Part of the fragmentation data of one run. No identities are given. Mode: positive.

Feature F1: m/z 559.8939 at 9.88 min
x <- c(133.086, 144.077, 166.089, 177.111, 178.115, 188.103, 221.138, 289.161, 333.186, 375.201, 377.215, 378.219, 413.285, 419.221, 421.239, 441.316, 485.346, 525.284)
abundance <- c(100, 66, 48, 89, 17, 20, 27, 26, 53, 16, 57, 17, 16, 22, 40, 16, 19, 20)

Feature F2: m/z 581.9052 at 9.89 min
x <- c(133.086, 144.076, 166.089, 177.114, 178.116, 188.100, 221.135, 283.259, 311.292, 333.187, 375.193, 377.208, 419.225, 421.241, 441.336, 540.351, 540.857, 569.310)
abundance <- c(60, 58, 41, 100, 32, 33, 41, 30, 59, 60, 43, 39, 33, 40, 53, 98, 52, 33)

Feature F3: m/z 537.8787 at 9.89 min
x <- c(133.085, 144.075, 166.089, 177.111, 188.101, 210.114, 221.136, 289.161, 333.185, 375.199, 377.212, 378.214, 419.224, 421.239, 479.245, 481.257, 523.266, 525.284)
abundance <- c(88, 48, 45, 100, 30, 16, 33, 14, 35, 15, 45, 14, 14, 25, 13, 16, 13, 33)

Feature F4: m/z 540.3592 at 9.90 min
x <- c(133.085, 144.075, 166.089, 177.111, 221.138, 289.164, 333.186, 377.211, 421.241, 481.261, 525.286, 537.847, 540.355)
abundance <- c(3, 2, 1, 2, 1, 1, 1, 1, 1, 1, 1, 1, 100)

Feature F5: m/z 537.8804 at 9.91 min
x <- c(133.085, 144.076, 166.089, 177.112, 188.102, 221.138, 289.161, 333.185, 375.197, 377.213, 419.227, 421.240, 441.313, 463.254, 481.254, 485.349, 501.337, 525.286)
abundance <- c(100, 72, 54, 96, 30, 36, 17, 53, 14, 59, 18, 33, 22, 17, 14, 14, 16, 55)

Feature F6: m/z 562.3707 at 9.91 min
x <- c(133.086, 144.075, 166.086, 177.110, 333.186, 377.213, 421.239, 485.366, 559.350, 559.415, 560.418, 562.366)
abundance <- c(5, 5, 2, 4, 4, 2, 2, 2, 2, 44, 33, 100)

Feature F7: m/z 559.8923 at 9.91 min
x <- c(117.089, 133.086, 134.091, 144.078, 166.090, 177.110, 199.119, 221.138, 333.184, 377.218, 378.216, 419.216, 421.243, 471.337, 525.292)
abundance <- c(37, 92, 28, 67, 68, 100, 24, 37, 50, 54, 24, 46, 62, 34, 49)

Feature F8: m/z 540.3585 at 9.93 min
x <- c(133.085, 144.075, 166.088, 177.111, 188.099, 221.134, 333.185, 375.200, 377.212, 421.238, 525.282, 537.341, 537.839, 540.354)
abundance <- c(3, 3, 2, 2, 1, 1, 1, 1, 2, 1, 1, 1, 1, 100)

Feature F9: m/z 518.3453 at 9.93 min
x <- c(133.086, 144.076, 166.088, 177.111, 377.213, 441.352, 515.390, 516.393, 518.342)
abundance <- c(2, 2, 1, 2, 1, 1, 37, 29, 100)

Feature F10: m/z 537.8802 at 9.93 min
x <- c(117.091, 133.085, 144.073, 157.119, 166.089, 177.112, 188.106, 221.138, 303.135, 331.168, 333.186, 375.198, 377.213, 421.236, 471.325, 507.273, 511.393, 525.288)
abundance <- c(20, 100, 73, 20, 52, 72, 21, 25, 24, 21, 53, 21, 63, 37, 20, 19, 24, 52)

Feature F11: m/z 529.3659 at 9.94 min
x <- c(133.086, 144.077, 166.087, 177.111, 188.098, 221.138, 333.184, 377.218)
abundance <- c(100, 76, 38, 61, 41, 54, 61, 40)

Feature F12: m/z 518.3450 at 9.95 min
x <- c(133.085, 144.076, 166.088, 177.110, 188.099, 289.159, 334.180, 377.214, 419.219, 421.237, 441.351, 457.304, 507.288, 515.390, 515.832, 516.328, 516.394, 518.341)
abundance <- c(2, 3, 2, 2, 1, 1, 1, 3, 1, 1, 1, 1, 1, 20, 2, 1, 18, 100)

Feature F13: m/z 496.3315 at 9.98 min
x <- c(133.088, 144.075, 166.089, 177.111, 221.138, 331.175, 333.188, 375.199, 377.215, 427.296, 437.233, 472.333, 481.267, 485.344, 493.324, 493.816, 494.804, 496.328)
abundance <- c(3, 2, 1, 3, 1, 1, 2, 1, 2, 1, 1, 1, 1, 1, 2, 1, 1, 100)

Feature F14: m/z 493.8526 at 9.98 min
x <- c(133.085, 144.075, 166.089, 177.111, 178.121, 221.137, 265.167, 333.187, 375.199, 377.212, 419.221, 421.242, 429.280, 437.243, 463.247, 471.313, 481.261, 482.251)
abundance <- c(90, 83, 53, 100, 20, 30, 22, 53, 30, 52, 25, 26, 18, 28, 17, 21, 49, 26)

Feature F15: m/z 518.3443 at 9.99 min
x <- c(133.088, 144.075, 177.111, 515.389, 516.392, 518.340)
abundance <- c(5, 6, 4, 40, 30, 100)

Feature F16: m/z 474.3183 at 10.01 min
x <- c(133.084, 144.076, 177.113, 289.163, 333.190, 353.336, 354.331, 377.212, 437.233, 443.289, 455.332, 471.307, 471.362, 471.803, 472.313, 472.366, 472.816, 474.315)
abundance <- c(2, 3, 2, 1, 1, 1, 1, 2, 1, 1, 1, 1, 19, 2, 1, 12, 1, 100)

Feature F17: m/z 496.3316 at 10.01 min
x <- c(133.085, 134.085, 144.075, 177.115, 178.116, 289.157, 375.198, 377.209, 437.238, 463.250, 481.258, 482.276, 496.326)
abundance <- c(2, 2, 7, 3, 2, 3, 2, 3, 3, 2, 3, 3, 100)

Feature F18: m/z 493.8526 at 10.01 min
x <- c(133.085, 144.075, 166.089, 177.112, 221.136, 333.191, 377.214, 378.225, 437.239, 481.256, 486.358)
abundance <- c(100, 22, 40, 78, 33, 23, 55, 21, 35, 40, 23)

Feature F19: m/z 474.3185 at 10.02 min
x <- c(144.077, 166.089, 177.111, 188.099, 221.137, 289.158, 377.215, 437.234, 471.304, 471.366, 471.806, 472.366, 474.315)
abundance <- c(4, 1, 4, 2, 2, 1, 2, 2, 3, 20, 2, 12, 100)

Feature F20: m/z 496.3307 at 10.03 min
x <- c(133.086, 144.076, 177.111, 333.193, 496.326)
abundance <- c(12, 7, 8, 5, 100)

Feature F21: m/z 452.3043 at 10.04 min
x <- c(233.067, 449.796, 452.301)
abundance <- c(5, 7, 100)

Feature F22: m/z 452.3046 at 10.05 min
x <- c(177.113, 233.068, 449.294, 449.800, 452.302)
abundance <- c(7, 10, 8, 12, 100)

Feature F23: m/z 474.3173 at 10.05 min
x <- c(339.321, 471.361, 472.369, 474.315)
abundance <- c(21, 100, 66, 99)

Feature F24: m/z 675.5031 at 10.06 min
x <- c(672.423, 675.498)
abundance <- c(3, 100)

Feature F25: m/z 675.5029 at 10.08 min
x <- c(672.435, 675.498)
abundance <- c(3, 100)

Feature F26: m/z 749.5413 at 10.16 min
x <- c(749.538)
abundance <- c(100)

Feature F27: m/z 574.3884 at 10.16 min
x <- c(157.123, 574.388)
abundance <- c(7, 100)

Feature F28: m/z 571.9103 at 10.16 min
x <- c(157.120, 215.160, 429.276, 487.324, 569.380)
abundance <- c(100, 41, 40, 37, 38)

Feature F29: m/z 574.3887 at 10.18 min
x <- c(215.164, 353.235, 553.366, 553.860, 554.365, 574.386)
abundance <- c(3, 2, 3, 2, 2, 100)

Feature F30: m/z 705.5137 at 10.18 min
x <- c(705.511)
abundance <- c(100)

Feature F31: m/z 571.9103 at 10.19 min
x <- c(99.080, 157.122, 429.280, 569.866, 570.396)
abundance <- c(77, 100, 57, 64, 94)

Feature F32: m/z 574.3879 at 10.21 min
x <- c(157.120, 295.188, 429.282, 553.851, 574.386)
abundance <- c(3, 2, 2, 4, 100)

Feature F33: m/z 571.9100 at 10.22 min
x <- c(115.073, 157.122, 487.324, 553.361)
abundance <- c(24, 100, 24, 34)

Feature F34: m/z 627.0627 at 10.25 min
x <- c(133.086, 144.077, 166.088, 177.111, 188.101, 289.159, 333.194, 377.213, 378.210, 419.226, 421.237, 469.349, 471.323, 613.343, 627.059)
abundance <- c(10, 16, 13, 19, 12, 6, 6, 15, 7, 6, 7, 5, 5, 5, 100)

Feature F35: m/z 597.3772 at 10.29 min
x <- c(117.095, 133.086, 144.075, 166.089, 177.113, 188.104, 210.116, 232.128, 333.189, 377.213, 419.225, 421.233, 469.351, 471.324, 485.340, 569.324, 597.371)
abundance <- c(6, 13, 19, 13, 13, 5, 11, 15, 12, 19, 6, 7, 5, 6, 5, 8, 100)

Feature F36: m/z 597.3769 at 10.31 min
x <- c(133.085, 144.076, 166.089, 177.111, 188.103, 210.114, 254.141, 265.163, 333.184, 377.211, 421.237, 463.241, 507.280, 525.290, 569.302, 570.310, 597.374)
abundance <- c(22, 17, 11, 11, 12, 6, 6, 9, 5, 8, 10, 5, 5, 5, 5, 5, 100)

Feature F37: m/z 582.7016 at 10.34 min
x <- c(133.085, 144.077, 166.088, 177.112, 188.103, 210.114, 232.127, 254.144, 333.185, 375.195, 377.214, 421.239, 469.352, 569.310, 582.698)
abundance <- c(21, 16, 12, 11, 9, 5, 7, 5, 6, 6, 10, 6, 6, 6, 100)

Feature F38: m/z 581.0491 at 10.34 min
x <- c(133.085, 144.076, 166.089, 177.112, 188.102, 210.117, 232.129, 289.164, 333.189, 377.214, 378.227, 421.241, 485.341, 499.362, 551.296, 569.315)
abundance <- c(88, 100, 64, 93, 45, 37, 22, 25, 50, 66, 26, 31, 23, 28, 22, 31)

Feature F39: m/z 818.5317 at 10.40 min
x <- c(133.086, 144.078, 166.086, 177.112, 188.100, 221.140, 232.131, 276.153, 377.206, 379.218, 380.281, 419.217, 421.244, 816.049, 818.527)
abundance <- c(4, 8, 13, 5, 6, 4, 3, 3, 3, 2, 3, 2, 4, 5, 100)

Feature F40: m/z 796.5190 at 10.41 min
x <- c(133.085, 144.076, 166.090, 177.111, 188.101, 210.114, 221.138, 232.126, 243.115, 336.760, 377.211, 380.281, 391.185, 421.241, 499.352, 794.025, 794.526, 796.513)
abundance <- c(6, 5, 6, 5, 5, 2, 2, 1, 1, 1, 4, 1, 1, 3, 1, 2, 3, 100)

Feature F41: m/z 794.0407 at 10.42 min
x <- c(131.068, 133.086, 144.077, 166.088, 177.111, 188.103, 210.116, 221.134, 232.126, 254.141, 336.252, 358.265, 377.214, 421.237, 441.313, 527.386, 530.359, 789.436)
abundance <- c(18, 82, 80, 100, 97, 69, 32, 38, 24, 27, 17, 29, 41, 25, 23, 21, 22, 19)

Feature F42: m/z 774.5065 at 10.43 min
x <- c(133.088, 144.076, 166.089, 177.111, 188.102, 210.111, 221.135, 232.126, 254.139, 265.168, 333.192, 336.261, 377.216, 419.225, 421.239, 772.020, 772.525, 774.501)
abundance <- c(5, 6, 2, 4, 3, 2, 2, 2, 2, 1, 1, 1, 2, 2, 2, 2, 2, 100)

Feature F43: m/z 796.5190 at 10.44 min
x <- c(133.086, 134.090, 144.076, 166.088, 177.112, 188.099, 210.117, 377.213, 794.521, 796.513)
abundance <- c(6, 2, 5, 4, 5, 6, 3, 2, 3, 100)

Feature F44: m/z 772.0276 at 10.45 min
x <- c(117.092, 133.085, 144.077, 161.117, 166.088, 177.112, 188.103, 199.096, 210.118, 221.135, 232.129, 331.171, 333.188, 377.214, 378.211, 421.239, 443.295, 772.024)
abundance <- c(17, 79, 97, 18, 56, 100, 41, 19, 29, 37, 22, 16, 23, 17, 21, 26, 17, 19)

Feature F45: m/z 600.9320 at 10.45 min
x <- c(157.121, 158.126, 371.240, 469.309, 563.376, 582.379, 582.880)
abundance <- c(100, 24, 37, 29, 30, 62, 41)

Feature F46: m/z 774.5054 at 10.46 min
x <- c(117.093, 133.087, 144.076, 145.081, 166.088, 177.113, 188.101, 210.114, 221.136, 289.159, 314.742, 333.189, 375.197, 377.215, 421.244, 543.380, 772.023, 774.504)
abundance <- c(1, 5, 7, 1, 5, 4, 2, 2, 2, 2, 1, 3, 1, 2, 1, 2, 2, 100)

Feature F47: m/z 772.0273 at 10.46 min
x <- c(133.087, 144.076, 166.089, 177.112, 188.102, 210.115, 221.139, 254.141, 333.186, 375.203, 377.213, 419.221, 421.245, 422.247, 441.317, 486.352, 499.371, 772.034)
abundance <- c(96, 100, 83, 40, 31, 26, 28, 33, 17, 18, 29, 22, 39, 18, 17, 17, 17, 19)

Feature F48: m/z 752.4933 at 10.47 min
x <- c(133.086, 144.076, 166.089, 177.112, 188.103, 210.117, 221.138, 333.186, 375.201, 377.216, 419.221, 421.239, 457.310, 463.251, 485.345, 745.416, 749.996, 752.491)
abundance <- c(4, 3, 3, 4, 2, 1, 1, 1, 1, 1, 1, 1, 1, 1, 1, 1, 1, 100)

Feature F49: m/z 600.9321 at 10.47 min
x <- c(115.077, 157.122, 158.124, 177.118, 215.163, 233.171, 371.238, 582.384, 582.886)
abundance <- c(53, 100, 34, 26, 32, 39, 51, 44, 37)

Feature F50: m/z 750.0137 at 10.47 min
x <- c(133.086, 144.076, 155.100, 166.089, 177.112, 188.102, 210.116, 221.137, 232.131, 254.143, 265.165, 289.161, 314.242, 331.171, 333.188, 377.213, 421.243, 701.389)
abundance <- c(99, 76, 13, 63, 100, 47, 36, 32, 13, 15, 15, 20, 14, 14, 52, 42, 36, 13)

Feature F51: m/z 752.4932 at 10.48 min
x <- c(133.085, 144.076, 166.088, 177.113, 188.103, 210.117, 221.138, 232.129, 333.185, 377.212, 419.220, 421.238, 455.330, 513.377, 657.378, 749.997, 750.498, 752.490)
abundance <- c(3, 3, 3, 3, 2, 1, 1, 1, 1, 1, 1, 1, 1, 1, 1, 1, 1, 100)

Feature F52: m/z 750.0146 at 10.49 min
x <- c(117.091, 133.086, 134.088, 144.076, 166.088, 175.097, 177.112, 188.103, 210.115, 221.137, 331.169, 333.186, 358.270, 377.213, 419.229, 421.235, 443.294, 750.014)
abundance <- c(15, 94, 13, 98, 66, 13, 100, 48, 33, 38, 15, 27, 13, 29, 15, 28, 14, 25)

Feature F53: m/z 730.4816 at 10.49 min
x <- c(133.085, 134.090, 144.076, 166.089, 177.111, 188.103, 210.113, 221.135, 232.130, 243.116, 333.187, 377.212, 419.221, 421.238, 701.384, 727.993, 728.496, 730.476)
abundance <- c(5, 1, 4, 3, 3, 2, 1, 2, 1, 1, 1, 1, 1, 2, 1, 1, 1, 100)

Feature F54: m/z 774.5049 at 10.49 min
x <- c(133.086, 144.077, 177.111, 232.132, 333.189, 730.472, 730.985, 731.480, 774.501)
abundance <- c(4, 15, 4, 4, 5, 10, 8, 5, 100)

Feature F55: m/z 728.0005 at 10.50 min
x <- c(117.089, 133.085, 144.076, 166.090, 177.111, 188.102, 210.113, 221.137, 254.140, 333.188, 375.200, 377.213, 378.216, 419.219, 421.241, 483.360, 485.345, 657.371)
abundance <- c(19, 100, 85, 60, 75, 35, 18, 33, 13, 29, 12, 31, 13, 15, 14, 13, 14, 14)

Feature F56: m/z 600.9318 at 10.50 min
x <- c(115.077, 157.119, 158.123, 582.378)
abundance <- c(36, 100, 52, 33)

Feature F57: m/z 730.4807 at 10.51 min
x <- c(133.086, 144.076, 166.088, 177.112, 188.103, 210.116, 221.137, 232.129, 333.186, 377.215, 421.240, 463.250, 701.390, 728.494, 730.476)
abundance <- c(2, 3, 2, 2, 2, 1, 1, 1, 1, 1, 1, 1, 1, 1, 100)

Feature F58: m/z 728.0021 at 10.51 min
x <- c(117.091, 133.085, 134.090, 144.075, 166.089, 177.112, 188.102, 210.115, 221.137, 265.161, 333.188, 377.211, 419.222, 421.239, 485.336, 499.358, 701.389, 727.995)
abundance <- c(15, 100, 16, 94, 55, 70, 33, 19, 28, 15, 42, 43, 14, 32, 14, 15, 13, 19)

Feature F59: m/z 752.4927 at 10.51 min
x <- c(133.085, 144.076, 166.087, 177.111, 188.101, 377.215, 421.244, 708.467, 708.952, 709.460, 752.488)
abundance <- c(7, 4, 8, 4, 4, 3, 3, 8, 4, 3, 100)

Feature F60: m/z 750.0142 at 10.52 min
x <- c(133.086, 144.074, 166.089, 177.111, 188.103, 221.137, 253.283, 333.184, 377.211, 465.270, 657.370, 701.401, 708.460, 708.967, 709.465)
abundance <- c(100, 58, 70, 88, 23, 27, 21, 26, 33, 22, 27, 21, 44, 44, 21)

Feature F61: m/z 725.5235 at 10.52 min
x <- c(131.070, 133.086, 144.076, 166.088, 177.111, 188.101, 210.113, 221.137, 232.129, 265.164, 333.186, 375.199, 377.215, 421.241, 457.305, 463.249, 515.351, 701.387)
abundance <- c(11, 100, 73, 62, 83, 40, 23, 33, 18, 14, 29, 14, 39, 23, 11, 11, 13, 12)

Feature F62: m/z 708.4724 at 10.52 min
x <- c(133.085, 144.076, 166.089, 177.112, 188.102, 210.115, 221.139, 289.159, 333.188, 375.195, 377.214, 419.225, 421.237, 455.330, 463.253, 701.384, 706.478, 708.463)
abundance <- c(4, 2, 2, 3, 3, 1, 2, 1, 1, 1, 3, 1, 1, 1, 1, 1, 1, 100)

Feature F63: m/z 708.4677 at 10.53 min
x <- c(133.086, 144.076, 166.090, 177.112, 188.102, 210.113, 221.135, 232.129, 333.188, 377.215, 421.241, 708.464)
abundance <- c(2, 2, 1, 2, 1, 1, 1, 1, 1, 1, 1, 100)

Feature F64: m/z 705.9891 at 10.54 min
x <- c(117.091, 133.086, 144.076, 166.089, 177.111, 188.102, 210.115, 221.137, 232.129, 254.144, 265.163, 333.187, 375.198, 377.212, 419.225, 421.240, 463.251, 513.376)
abundance <- c(19, 96, 90, 100, 77, 54, 31, 34, 16, 15, 14, 27, 13, 43, 14, 29, 16, 15)

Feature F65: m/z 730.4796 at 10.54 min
x <- c(133.086, 144.079, 166.090, 177.112, 188.101, 210.113, 221.139, 232.121, 254.144, 377.210, 421.239, 455.330, 485.336, 524.265, 657.365, 686.444, 728.493, 730.475)
abundance <- c(5, 5, 2, 6, 3, 3, 2, 1, 3, 2, 2, 1, 1, 1, 2, 2, 1, 100)

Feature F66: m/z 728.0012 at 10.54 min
x <- c(133.086, 134.090, 144.076, 166.088, 177.112, 188.100, 199.131, 210.116, 221.135, 314.244, 333.188, 336.262, 377.213, 421.242, 427.303, 657.360, 686.439, 686.959)
abundance <- c(100, 24, 81, 81, 81, 41, 31, 29, 31, 26, 43, 27, 51, 22, 32, 22, 39, 28)

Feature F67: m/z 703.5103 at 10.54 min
x <- c(131.069, 133.086, 144.076, 155.095, 166.090, 177.111, 188.102, 199.092, 210.115, 221.137, 232.128, 254.140, 265.167, 333.188, 375.198, 377.213, 421.239, 701.392)
abundance <- c(15, 100, 83, 12, 59, 92, 29, 14, 18, 37, 16, 13, 12, 24, 13, 33, 23, 16)

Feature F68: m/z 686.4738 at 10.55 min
x <- c(133.086, 144.076, 166.089, 177.112, 188.101, 221.139, 289.160, 333.188, 377.213, 419.224, 421.237, 657.369)
abundance <- c(100, 82, 82, 96, 40, 35, 24, 21, 37, 18, 34, 20)

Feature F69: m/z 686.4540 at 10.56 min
x <- c(133.086, 144.077, 166.090, 177.110, 188.101, 210.115, 221.138, 333.189, 377.211, 421.241, 686.451)
abundance <- c(2, 2, 2, 2, 1, 1, 1, 1, 2, 1, 100)

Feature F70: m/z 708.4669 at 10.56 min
x <- c(133.086, 144.076, 166.090, 177.112, 188.103, 210.115, 221.138, 289.161, 331.165, 333.187, 377.214, 419.230, 421.238, 422.236, 499.366, 551.305, 657.370, 708.463)
abundance <- c(3, 4, 2, 2, 1, 2, 1, 1, 1, 1, 1, 1, 1, 1, 1, 1, 1, 100)

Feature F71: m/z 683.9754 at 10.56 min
x <- c(133.086, 134.089, 144.076, 166.090, 177.111, 188.102, 210.117, 221.137, 232.126, 289.160, 314.240, 333.187, 377.213, 419.223, 421.239, 455.331, 465.262, 657.366)
abundance <- c(98, 13, 92, 73, 100, 53, 22, 30, 13, 16, 13, 30, 41, 14, 22, 13, 14, 16)

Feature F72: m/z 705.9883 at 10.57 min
x <- c(131.071, 133.086, 144.076, 157.082, 166.089, 177.110, 178.118, 188.101, 210.113, 221.139, 232.129, 331.176, 333.185, 377.216, 421.241, 435.215, 455.326, 557.403)
abundance <- c(16, 77, 62, 19, 53, 100, 18, 60, 42, 37, 26, 19, 34, 49, 52, 18, 18, 21)

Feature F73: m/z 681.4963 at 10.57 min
x <- c(117.091, 133.086, 144.077, 155.097, 166.089, 177.112, 188.102, 210.115, 221.137, 232.128, 254.140, 265.163, 333.188, 375.197, 377.214, 421.238, 463.250, 613.338)
abundance <- c(10, 100, 70, 11, 42, 89, 36, 17, 29, 11, 11, 11, 25, 12, 29, 22, 10, 12)

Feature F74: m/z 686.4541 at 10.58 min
x <- c(133.087, 144.077, 166.089, 177.112, 188.102, 210.115, 221.138, 232.130, 333.188, 377.213, 378.219, 421.241, 657.367, 686.452)
abundance <- c(3, 2, 2, 2, 1, 1, 1, 1, 1, 1, 1, 1, 1, 100)

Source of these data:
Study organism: Homo sapiens
Instrument: maXis
Preparation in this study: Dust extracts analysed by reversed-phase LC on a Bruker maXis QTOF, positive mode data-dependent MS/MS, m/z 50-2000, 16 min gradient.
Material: child mattress dust
Health: no asthma
Data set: Mattress Dust
Tags: asthma
